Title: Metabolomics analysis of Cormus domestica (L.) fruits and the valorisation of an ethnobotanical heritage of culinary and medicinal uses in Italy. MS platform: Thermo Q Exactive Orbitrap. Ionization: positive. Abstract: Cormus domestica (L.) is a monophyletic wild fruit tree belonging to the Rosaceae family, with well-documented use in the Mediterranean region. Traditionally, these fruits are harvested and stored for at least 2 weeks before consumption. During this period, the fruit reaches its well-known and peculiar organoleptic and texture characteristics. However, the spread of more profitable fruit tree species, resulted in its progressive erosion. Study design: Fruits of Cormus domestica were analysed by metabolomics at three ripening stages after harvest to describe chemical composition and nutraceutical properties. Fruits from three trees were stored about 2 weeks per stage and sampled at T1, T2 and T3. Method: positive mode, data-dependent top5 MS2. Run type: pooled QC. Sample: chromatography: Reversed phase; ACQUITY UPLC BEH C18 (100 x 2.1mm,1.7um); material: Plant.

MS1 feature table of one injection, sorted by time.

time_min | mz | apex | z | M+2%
5.76 | 290.196 | 7.9e5 | - | -
5.76 | 262.165 | 5.8e5 | - | -
5.77 | 155.106 | 4.2e6 | 1 | -
5.77 | 545.199 | 2.8e6 | - | -
5.77 | 99.080 | 2.2e6 | - | -
5.77 | 187.133 | 2.0e6 | - | -
5.77 | 173.117 | 1.7e6 | - | -
5.77 | 197.078 | 1.5e6 | - | -
5.77 | 147.044 | 1.4e6 | - | -
5.77 | 221.117 | 1.1e6 | - | -
5.77 | 331.154 | 1.1e6 | - | -
5.77 | 345.169 | 1.1e6 | - | -
5.77 | 275.052 | 8.0e5 | - | -
5.77 | 297.168 | 6.9e5 | - | -
5.77 | 215.055 | 6.0e5 | - | -
5.77 | 283.115 | 5.7e5 | - | -
5.79 | 355.172 | 6.2e6 | 1 | -
5.79 | 360.256 | 5.6e6 | 2 | -
5.79 | 219.122 | 3.7e6 | - | -
5.79 | 262.201 | 3.3e6 | - | -
5.79 | 173.081 | 1.9e6 | - | -
5.79 | 201.112 | 1.7e6 | - | -
5.79 | 431.167 | 1.4e6 | - | -
5.79 | 127.075 | 1.3e6 | - | -
5.79 | 137.060 | 9.5e5 | - | -
5.79 | 627.241 | 8.3e5 | - | -
5.79 | 155.070 | 8.1e5 | - | -
5.80 | 153.127 | 4.2e6 | 1 | -
5.80 | 163.075 | 2.7e6 | - | -
5.80 | 401.214 | 2.4e6 | 1 | -
5.80 | 131.049 | 1.6e6 | - | -
5.80 | 397.125 | 1.1e6 | - | -
5.80 | 350.218 | 9.5e5 | - | -
5.80 | 342.264 | 8.0e5 | - | -
5.80 | 379.232 | 7.7e5 | - | -
5.82 | 517.225 | 5.1e6 | 1 | -
5.82 | 145.122 | 3.7e6 | - | -
5.82 | 323.146 | 2.5e6 | 1 | -
5.82 | 211.130 | 2.2e6 | - | -
5.82 | 512.270 | 2.2e6 | - | -
5.82 | 171.138 | 1.7e6 | - | -
5.82 | 143.034 | 1.3e6 | - | -
5.82 | 228.159 | 7.5e5 | - | -
5.82 | 495.243 | 5.8e5 | - | -
5.82 | 249.045 | 5.7e5 | - | -
5.83 | 417.118 | 2.7e6 | - | -
5.83 | 233.115 | 1.9e6 | - | -
5.83 | 267.156 | 1.3e6 | - | -
5.83 | 243.123 | 1.0e6 | - | -
5.83 | 265.104 | 9.1e5 | - | -
5.83 | 415.157 | 8.8e5 | - | -
5.83 | 409.183 | 7.4e5 | - | -
5.83 | 256.190 | 6.8e5 | - | -
5.84 | 253.104 | 4.4e6 | 1 | -
5.84 | 251.185 | 1.2e6 | - | -
5.84 | 276.180 | 1.1e6 | - | -
5.84 | 309.167 | 8.5e5 | - | -
5.84 | 248.149 | 7.4e5 | - | -
5.84 | 101.096 | 6.8e5 | - | -
5.86 | 313.162 | 6.2e6 | 1 | -
5.86 | 273.167 | 4.4e6 | 1 | -
5.86 | 281.172 | 2.6e6 | - | -
5.86 | 173.985 | 2.3e6 | - | -
5.86 | 237.146 | 1.2e6 | - | -
5.87 | 471.089 | 3.3e6 | - | -
5.87 | 107.070 | 1.5e6 | - | -
5.87 | 208.190 | 1.3e6 | - | -
5.87 | 341.193 | 9.4e5 | - | -
5.87 | 299.183 | 8.8e5 | - | -
5.87 | 180.159 | 6.7e5 | - | -
5.88 | 449.106 | 2.6e6 | 1 | -
5.88 | 216.159 | 2.4e6 | - | -
5.88 | 177.054 | 1.7e6 | - | -
5.88 | 131.034 | 9.0e5 | - | -
5.88 | 199.133 | 5.6e5 | - | -
5.90 | 302.691 | 5.6e6 | 2 | -
5.90 | 611.485 | 4.1e6 | 1 | -
5.90 | 583.454 | 2.9e6 | - | -
5.90 | 294.709 | 1.7e6 | - | -
5.90 | 314.674 | 1.6e6 | - | -
5.90 | 143.034 | 1.5e6 | - | -
5.90 | 115.039 | 1.4e6 | - | -
5.90 | 604.383 | 1.3e6 | - | -
5.90 | 209.080 | 6.6e5 | - | -
5.91 | 183.102 | 1.6e6 | - | -
5.91 | 289.071 | 1.2e6 | - | -
5.91 | 318.191 | 9.2e5 | - | -
5.91 | 451.157 | 8.7e5 | - | -
5.91 | 247.130 | 8.6e5 | - | -
5.91 | 207.138 | 5.7e5 | - | -
5.92 | 295.151 | 6.8e6 | 1 | -
5.92 | 275.091 | 4.9e6 | 1 | -
5.92 | 127.112 | 2.4e6 | - | -
5.92 | 318.227 | 1.4e6 | - | -
5.92 | 277.141 | 1.3e6 | - | -
5.92 | 225.148 | 9.7e5 | - | -
5.92 | 145.122 | 7.4e5 | - | -
5.94 | 239.125 | 6.5e6 | - | -
5.94 | 289.164 | 4.2e6 | - | -
5.94 | 257.136 | 3.5e6 | 1 | -
5.94 | 459.126 | 2.6e6 | - | -
5.94 | 299.147 | 2.2e6 | - | -
5.94 | 461.856 | 1.5e6 | - | -
5.94 | 332.258 | 1.4e6 | - | -
5.94 | 225.109 | 1.1e6 | - | -
5.94 | 262.201 | 9.6e5 | - | -
5.94 | 149.096 | 5.9e5 | - | -
5.95 | 107.085 | 4.8e6 | 1 | -
5.95 | 151.112 | 4.4e6 | 1 | -
5.95 | 473.199 | 3.0e6 | 1 | -
5.95 | 321.131 | 2.0e6 | - | -
5.95 | 183.078 | 1.6e6 | - | -
5.95 | 143.034 | 1.3e6 | - | -
5.95 | 472.847 | 1.2e6 | - | -
5.95 | 191.104 | 1.1e6 | - | -
5.95 | 205.060 | 8.6e5 | - | -
5.95 | 487.214 | 7.6e5 | - | -
5.96 | 169.122 | 4.8e6 | - | -
5.96 | 111.117 | 2.8e6 | - | -
5.96 | 129.127 | 2.6e6 | - | -
5.96 | 161.096 | 1.6e6 | - | -
5.96 | 297.131 | 1.5e6 | - | -
5.96 | 309.190 | 1.3e6 | - | -
5.96 | 147.138 | 1.1e6 | - | -
5.96 | 352.233 | 8.8e5 | - | -
5.96 | 393.142 | 6.5e5 | - | -
5.96 | 246.206 | 6.2e5 | - | -
5.98 | 172.206 | 5.0e6 | 1 | -
5.98 | 463.215 | 2.7e6 | - | -
5.98 | 281.172 | 2.4e6 | - | -
5.98 | 309.167 | 1.9e6 | - | -
5.98 | 261.110 | 1.1e6 | - | -
5.98 | 179.107 | 9.0e5 | - | -
5.98 | 223.169 | 6.6e5 | - | -
5.98 | 529.261 | 5.8e5 | - | -
5.98 | 285.131 | 5.8e5 | - | -
5.99 | 173.985 | 2.6e6 | - | -
5.99 | 189.037 | 1.1e6 | - | -
5.99 | 393.188 | 5.8e5 | - | -
6.01 | 253.141 | 2.8e6 | 1 | -
6.01 | 193.131 | 1.9e6 | - | -
6.01 | 595.165 | 1.3e6 | - | -
6.01 | 617.147 | 1.2e6 | - | -
6.01 | 195.087 | 1.1e6 | - | -
6.01 | 276.217 | 5.8e5 | - | -
6.02 | 171.149 | 7.0e6 | 1 | -
6.02 | 323.146 | 3.3e6 | 1 | -
6.02 | 353.157 | 3.2e6 | 1 | -
6.02 | 213.159 | 1.6e6 | - | -
6.02 | 128.979 | 9.8e5 | - | -
6.02 | 489.230 | 9.6e5 | - | -
6.02 | 181.071 | 9.0e5 | - | -
6.02 | 346.222 | 7.0e5 | - | -
6.02 | 449.107 | 6.2e5 | - | -
6.02 | 348.201 | 5.8e5 | - | -
6.03 | 242.284 | 2.8e6 | 1 | -
6.03 | 136.021 | 2.4e6 | - | -
6.03 | 275.049 | 7.3e5 | - | -
6.03 | 415.194 | 6.6e5 | - | -
6.03 | 279.550 | 5.8e5 | - | -
6.05 | 317.065 | 3.7e6 | 1 | -
6.05 | 345.152 | 2.9e6 | - | -
6.05 | 397.183 | 2.8e6 | 1 | -
6.05 | 351.250 | 1.7e6 | - | -
6.05 | 441.173 | 1.1e6 | - | -
6.05 | 436.218 | 6.7e5 | - | -
6.05 | 345.188 | 6.1e5 | - | -
6.05 | 320.207 | 5.7e5 | - | -
6.06 | 340.259 | 3.6e6 | 2 | -
6.06 | 427.788 | 2.0e6 | - | -
6.07 | 227.128 | 2.9e6 | - | -
6.07 | 355.173 | 2.1e6 | - | -
6.07 | 429.173 | 1.3e6 | - | -
6.07 | 353.193 | 1.2e6 | - | -
6.07 | 810.606 | 1.2e6 | - | -
6.07 | 343.173 | 1.1e6 | - | -
6.07 | 832.588 | 8.9e5 | - | -
6.09 | 326.217 | 5.5e6 | - | -
6.09 | 309.191 | 5.2e6 | - | -
6.09 | 145.122 | 5.1e6 | - | -
6.09 | 147.138 | 4.8e6 | - | -
6.09 | 211.130 | 4.7e6 | - | -
6.09 | 153.127 | 3.8e6 | - | -
6.09 | 393.143 | 3.5e6 | - | -
6.09 | 311.146 | 3.0e6 | 1 | -
6.09 | 171.138 | 2.4e6 | - | -
6.09 | 347.146 | 1.8e6 | - | -
6.09 | 397.219 | 1.7e6 | - | -
6.09 | 127.112 | 1.5e6 | - | -
6.09 | 417.109 | 1.2e6 | - | -
6.09 | 231.159 | 7.7e5 | - | -
6.09 | 213.185 | 7.6e5 | - | -
6.09 | 177.164 | 7.1e5 | - | -
6.09 | 233.115 | 6.9e5 | - | -
6.09 | 399.161 | 6.4e5 | - | -
6.10 | 329.157 | 6.9e6 | 1 | -
6.10 | 260.186 | 6.0e6 | - | -
6.10 | 109.101 | 4.9e6 | - | -
6.10 | 115.075 | 3.5e6 | - | -
6.10 | 177.088 | 3.5e6 | - | -
6.10 | 137.096 | 1.7e6 | - | -
6.10 | 143.034 | 1.4e6 | - | -
6.10 | 482.259 | 1.3e6 | - | -
6.10 | 553.262 | 1.0e6 | - | -
6.10 | 332.065 | 9.7e5 | - | -
6.10 | 354.248 | 7.7e5 | - | -
6.10 | 333.205 | 7.3e5 | - | -
6.10 | 352.233 | 6.7e5 | - | -
6.11 | 487.194 | 3.4e6 | - | -
6.11 | 97.065 | 2.1e6 | - | -
6.11 | 115.039 | 2.0e6 | - | -
6.11 | 481.159 | 1.8e6 | - | -
6.11 | 403.194 | 1.3e6 | - | -
6.11 | 443.225 | 8.8e5 | - | -
6.13 | 399.199 | 3.2e6 | 1 | -
6.13 | 276.180 | 2.6e6 | - | -
6.13 | 401.214 | 2.2e6 | 1 | -
6.13 | 248.149 | 1.5e6 | - | -
6.13 | 295.102 | 1.0e6 | - | -
6.13 | 133.049 | 9.0e5 | - | -
6.13 | 457.241 | 6.5e5 | - | -
6.13 | 334.274 | 5.9e5 | - | -
6.14 | 381.188 | 2.0e6 | 1 | -
6.14 | 369.188 | 1.2e6 | - | -
6.15 | 357.188 | 3.0e6 | 1 | -
6.15 | 137.132 | 1.1e6 | - | -
6.17 | 385.183 | 9.6e5 | - | -
6.18 | 129.091 | 2.7e6 | - | -
6.18 | 325.162 | 2.5e6 | 1 | -
6.18 | 130.965 | 6.6e5 | - | -
6.18 | 453.209 | 6.2e5 | - | -
6.20 | 403.230 | 3.5e6 | - | -
6.20 | 381.248 | 1.5e6 | - | -
6.20 | 387.199 | 1.4e6 | - | -
6.20 | 397.219 | 1.2e6 | - | -
6.20 | 140.068 | 1.0e6 | - | -
6.20 | 393.188 | 9.5e5 | - | -
6.20 | 329.193 | 8.1e5 | - | -
6.20 | 205.083 | 7.5e5 | - | -
6.20 | 367.172 | 6.7e5 | - | -
6.21 | 195.138 | 5.9e6 | 1 | -
6.21 | 213.148 | 3.8e6 | 1 | -
6.21 | 258.206 | 3.4e6 | 1 | -
6.21 | 230.175 | 2.9e6 | - | -
6.21 | 267.120 | 2.7e6 | - | -
6.21 | 493.134 | 1.8e6 | - | -
6.21 | 515.116 | 8.6e5 | - | -
6.22 | 257.136 | 5.7e6 | 1 | -
6.22 | 311.146 | 5.7e6 | 1 | -
6.22 | 253.141 | 2.8e6 | 1 | -
6.22 | 323.146 | 2.7e6 | - | -
6.22 | 191.143 | 2.3e6 | - | -
6.22 | 279.157 | 1.5e6 | - | -
6.22 | 235.154 | 1.3e6 | - | -
6.22 | 334.222 | 1.2e6 | - | -
6.22 | 117.091 | 1.0e6 | - | -
6.22 | 145.086 | 9.6e5 | - | -
6.22 | 252.180 | 9.3e5 | - | -
6.22 | 280.212 | 8.4e5 | - | -
6.22 | 318.191 | 7.8e5 | - | -
6.22 | 346.222 | 6.0e5 | - | -
6.24 | 217.143 | 2.2e6 | - | -
6.24 | 203.128 | 1.2e6 | - | -
6.24 | 283.188 | 9.5e5 | - | -
6.24 | 206.138 | 7.1e5 | - | -
6.24 | 189.112 | 6.3e5 | - | -
6.24 | 306.191 | 5.8e5 | - | -
6.25 | 463.325 | 5.4e6 | 1 | -
6.25 | 287.146 | 3.3e6 | - | -
6.25 | 441.343 | 3.2e6 | - | -
6.25 | 229.141 | 1.9e6 | - | -
6.25 | 211.131 | 9.7e5 | - | -
6.25 | 207.159 | 8.0e5 | - | -
6.25 | 251.089 | 6.2e5 | - | -
6.26 | 169.086 | 3.0e6 | - | -
6.26 | 401.214 | 2.0e6 | 1 | -
6.26 | 337.162 | 1.5e6 | - | -
6.26 | 163.039 | 7.2e5 | - | -
6.26 | 127.075 | 6.8e5 | - | -
6.28 | 473.339 | 5.9e6 | 2 | -
6.28 | 249.109 | 2.9e6 | - | -
6.28 | 135.117 | 2.9e6 | - | -
6.28 | 251.125 | 2.8e6 | - | -
6.28 | 417.173 | 2.6e6 | - | -
6.28 | 487.215 | 2.3e6 | - | -
6.28 | 350.217 | 2.2e6 | - | -
6.28 | 171.138 | 1.7e6 | - | -
6.28 | 143.034 | 1.1e6 | - | -
6.28 | 395.204 | 9.2e5 | - | -
6.28 | 333.191 | 9.1e5 | - | -
6.28 | 417.143 | 7.9e5 | - | -
6.28 | 249.146 | 7.4e5 | - | -
6.28 | 378.248 | 7.4e5 | - | -
6.28 | 130.123 | 5.8e5 | - | -
6.29 | 407.792 | 3.2e6 | - | -
6.29 | 377.180 | 1.0e6 | - | -
6.29 | 211.169 | 8.9e5 | - | -
6.29 | 241.104 | 7.8e5 | - | -
6.29 | 217.180 | 6.8e5 | - | -
6.29 | 221.153 | 5.9e5 | - | -
6.30 | 306.243 | 3.4e6 | - | -
6.30 | 379.232 | 7.5e5 | - | -
6.32 | 696.538 | 6.4e6 | 1 | 9
6.32 | 372.214 | 4.9e6 | 2 | -
6.32 | 77.943 | 4.3e6 | - | -
6.32 | 368.219 | 4.1e6 | 2 | -
6.32 | 77.941 | 3.5e6 | - | -
6.32 | 373.214 | 3.5e6 | 2 | -
6.32 | 717.467 | 2.9e6 | 1 | -
6.32 | 370.716 | 2.4e6 | - | -
6.32 | 85.064 | 2.2e6 | - | -
6.32 | 114.091 | 2.0e6 | - | -
6.32 | 78.054 | 1.7e6 | - | -
6.32 | 393.226 | 1.6e6 | 2 | -
6.32 | 75.612 | 1.5e6 | - | -
6.32 | 396.235 | 1.5e6 | 2 | -
6.32 | 78.053 | 1.3e6 | - | -
6.32 | 75.610 | 1.0e6 | - | -
6.32 | 370.229 | 8.7e5 | - | -
6.32 | 350.269 | 8.5e5 | - | -
6.32 | 352.240 | 7.8e5 | - | -
6.33 | 213.112 | 7.2e6 | 1 | -
6.33 | 230.138 | 3.5e6 | - | -
6.33 | 724.569 | 3.0e6 | 1 | -
6.33 | 159.117 | 2.8e6 | 1 | -
6.33 | 227.128 | 2.7e6 | - | -
6.33 | 75.499 | 2.6e6 | - | -
6.33 | 167.104 | 2.6e6 | - | -
6.33 | 167.107 | 1.9e6 | - | -
6.33 | 195.102 | 1.8e6 | - | -
6.33 | 763.463 | 1.2e6 | - | -
6.33 | 769.480 | 1.1e6 | - | -
6.33 | 145.122 | 6.1e5 | - | -
6.34 | 177.127 | 2.4e6 | 1 | -
6.34 | 217.120 | 1.9e6 | - | -
6.36 | 325.227 | 5.0e6 | 1 | -
6.36 | 332.258 | 1.5e6 | - | -
6.36 | 306.191 | 8.5e5 | - | -
6.37 | 311.146 | 3.5e6 | 1 | -
6.37 | 436.217 | 3.3e6 | 1 | -
6.37 | 143.034 | 1.2e6 | - | -
6.38 | 295.151 | 7.0e6 | 1 | -
6.38 | 441.173 | 5.3e6 | 1 | -
6.38 | 85.028 | 4.9e6 | 1 | -
6.38 | 281.172 | 2.2e6 | - | -
6.38 | 233.114 | 1.5e6 | - | -
6.38 | 211.133 | 1.3e6 | - | -
6.38 | 383.169 | 1.1e6 | - | -
6.38 | 401.180 | 9.2e5 | - | -
6.38 | 318.227 | 8.6e5 | - | -
6.38 | 419.191 | 7.9e5 | - | -
6.40 | 325.162 | 1.6e6 | - | -
6.40 | 337.162 | 1.4e6 | - | -
6.40 | 192.175 | 6.2e5 | - | -
6.40 | 353.157 | 6.1e5 | - | -
6.40 | 379.172 | 5.5e5 | - | -
6.41 | 265.023 | 2.0e6 | - | -
6.41 | 209.078 | 1.9e6 | - | -
6.41 | 115.039 | 1.2e6 | - | -
6.41 | 140.068 | 1.1e6 | - | -
6.41 | 173.078 | 8.1e5 | - | -
6.42 | 209.114 | 3.9e6 | - | -
6.42 | 281.136 | 2.1e6 | - | -
6.42 | 487.214 | 1.8e6 | 1 | -
6.42 | 155.143 | 9.8e5 | - | -
6.42 | 244.227 | 9.7e5 | - | -
6.42 | 276.180 | 5.7e5 | - | -
6.44 | 369.188 | 2.0e6 | 1 | -
6.44 | 433.204 | 1.5e6 | - | -
6.44 | 397.183 | 1.1e6 | 1 | -
6.44 | 207.099 | 1.1e6 | - | -
6.44 | 265.141 | 8.9e5 | - | -
6.45 | 339.141 | 2.6e6 | 1 | -
6.45 | 115.039 | 1.2e6 | - | -
6.45 | 293.172 | 1.1e6 | - | -
6.45 | 334.186 | 7.3e5 | - | -
6.45 | 130.965 | 5.8e5 | - | -
6.47 | 293.136 | 3.3e6 | 1 | -
6.47 | 323.146 | 2.9e6 | 1 | -
6.47 | 211.094 | 2.6e6 | - | -
6.47 | 453.173 | 1.5e6 | - | -
6.47 | 249.146 | 1.2e6 | - | -
6.47 | 203.128 | 1.1e6 | - | -
6.47 | 181.029 | 8.6e5 | - | -
6.47 | 283.154 | 8.4e5 | - | -
6.47 | 318.191 | 7.9e5 | - | -
6.48 | 518.891 | 7.2e6 | 2 | -
6.48 | 529.882 | 6.8e6 | 2 | -
6.48 | 399.199 | 5.3e6 | 1 | -
6.48 | 301.162 | 3.7e6 | 1 | -
6.48 | 540.872 | 2.8e6 | 2 | -
6.48 | 181.122 | 1.9e6 | - | -
6.48 | 215.164 | 1.8e6 | - | -
6.48 | 609.230 | 1.4e6 | - | -
6.48 | 297.167 | 1.3e6 | - | -
6.48 | 385.183 | 1.2e6 | 1 | -
6.48 | 143.034 | 1.2e6 | - | -
6.48 | 215.128 | 8.9e5 | - | -
6.48 | 287.102 | 8.5e5 | - | -
6.48 | 189.112 | 7.6e5 | - | -
